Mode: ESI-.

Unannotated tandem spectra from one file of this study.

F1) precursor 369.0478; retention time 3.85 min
59.014 4
129.056 39
174.993 78
217.003 15
227.024 6
287.045 100

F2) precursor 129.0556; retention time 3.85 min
85.066 1
129.056 100

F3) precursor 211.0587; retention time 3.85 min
129.056 100
211.059 3

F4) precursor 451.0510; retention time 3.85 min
59.014 2
129.056 20
174.993 46
217.003 26
227.024 4
287.045 100
369.048 8

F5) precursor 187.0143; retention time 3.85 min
74.962 20
129.056 100
187.015 19

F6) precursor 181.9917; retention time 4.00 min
96.960 1
105.960 1
181.992 100

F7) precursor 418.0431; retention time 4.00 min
134.061 2
176.988 3
178.051 15
217.003 9
217.018 4
250.040 3
276.019 100
336.040 49
358.022 5

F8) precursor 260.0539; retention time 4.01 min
134.061 15
165.043 3
178.051 100
180.067 15

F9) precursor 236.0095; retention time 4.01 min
59.014 6
134.061 14
178.051 100
236.010 16

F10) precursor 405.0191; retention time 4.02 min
116.973 4
129.056 15
134.978 15
174.993 4
176.989 3
186.993 3
227.024 9
245.035 3
247.030 15
278.951 16
287.046 3
292.967 100
308.159 6
323.013 3
345.000 5
362.993 3
385.012 5
405.019 23

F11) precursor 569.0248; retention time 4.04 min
129.056 7
176.988 26
198.976 2
217.003 3
227.024 8
247.030 7
264.107 3
273.149 3
278.951 5
287.045 3
292.967 44
322.966 4
334.977 56
344.999 22
385.013 29
405.019 100
426.996 3
487.023 7

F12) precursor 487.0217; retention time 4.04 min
84.044 6
116.973 15
129.056 12
141.018 9
176.989 25
227.024 27
246.782 6
247.030 11
252.888 8
255.190 6
278.951 9
292.967 75
303.772 6
322.932 7
334.978 41
344.998 30
385.013 43
405.019 100

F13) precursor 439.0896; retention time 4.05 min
129.056 31
174.993 32
185.013 5
192.959 23
217.003 12
227.024 26
229.040 8
245.035 3
247.050 9
269.108 16
274.951 3
285.102 19
287.045 48
297.066 10
301.097 5
303.113 27
315.077 4
357.087 100

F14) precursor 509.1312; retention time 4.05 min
129.056 36
174.993 11
185.013 11
192.959 43
227.024 22
229.040 15
263.000 31
269.107 18
285.101 31
287.045 24
297.066 16
303.113 25
339.149 16
345.000 14
357.087 100
424.906 11
427.128 51
466.918 23

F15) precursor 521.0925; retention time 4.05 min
129.056 36
174.993 37
176.988 4
192.949 4
192.959 12
217.003 16
227.024 22
229.040 4
247.049 4
269.107 14
274.952 11
285.102 14
287.045 98
297.066 7
303.113 11
357.087 100
369.047 4
439.090 10

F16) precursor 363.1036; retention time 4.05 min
52.001 2
59.014 4
98.977 3
113.024 4
116.973 25
129.056 100
141.017 4
169.048 11
198.128 3
211.058 3
281.101 58

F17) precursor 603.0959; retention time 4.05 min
129.056 28
174.992 28
192.959 9
217.003 23
227.024 18
274.951 8
281.101 6
285.101 6
287.045 100
303.113 9
340.993 4
357.087 65
369.048 9
385.013 10
438.957 9
439.090 17
445.033 11
543.001 5

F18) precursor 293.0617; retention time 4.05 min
59.014 4
78.959 3
129.056 100
211.059 35
274.881 3

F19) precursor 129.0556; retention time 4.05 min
85.066 2
101.061 1
129.056 100

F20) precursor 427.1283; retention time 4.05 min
129.056 20
150.948 16
185.013 55
187.029 21
192.959 23
205.040 14
227.097 50
243.091 44
259.087 11
261.102 44
263.001 44
287.045 11
297.065 26
315.077 15
339.149 51
355.144 22
373.155 32
427.129 100

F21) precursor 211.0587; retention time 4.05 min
129.056 100
211.059 3

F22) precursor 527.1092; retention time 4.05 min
116.972 10
129.056 100
141.017 7
168.810 5
174.993 50
211.059 46
217.003 47
227.024 25
243.878 7
281.101 67
286.110 6
287.045 90
332.982 30
343.005 6
374.992 22
385.013 66
433.471 7
445.035 83

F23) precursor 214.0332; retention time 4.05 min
61.988 100
101.981 15
129.056 35
214.033 16

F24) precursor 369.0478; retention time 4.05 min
59.014 3
129.056 35
174.993 62
217.003 16
227.024 27
245.034 5
287.045 100

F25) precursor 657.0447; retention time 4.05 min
59.014 4
86.048 3
141.017 6
156.035 4
176.988 41
188.939 3
217.003 10
247.030 24
258.991 4
287.045 6
303.200 4
329.033 22
334.977 100
340.994 8
374.990 4
411.036 21
492.967 67
574.967 5

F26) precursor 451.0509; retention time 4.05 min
59.014 3
129.056 23
174.993 33
217.003 27
227.024 14
287.045 100
369.048 8

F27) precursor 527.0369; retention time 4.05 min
59.014 5
88.925 4
105.984 5
116.973 5
129.056 100
142.091 4
169.048 5
174.992 38
211.059 37
217.003 33
227.024 21
281.101 61
287.045 83
323.344 4
332.982 19
374.992 13
385.013 53
445.034 81

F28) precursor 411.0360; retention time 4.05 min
129.056 17
134.978 8
176.988 30
183.108 6
217.003 11
227.023 32
237.231 6
247.013 29
247.030 100
287.046 8
308.928 28
329.033 26
350.938 30
368.948 9
398.208 6

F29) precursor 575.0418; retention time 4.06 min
129.056 7
176.988 78
217.003 22
227.024 11
247.030 71
258.992 18
287.044 8
309.027 9
329.033 47
334.978 100
340.970 5
340.994 8
350.939 13
368.948 6
391.030 6
411.037 48
432.941 9
492.966 43

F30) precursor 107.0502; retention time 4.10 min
106.042 1
107.050 100
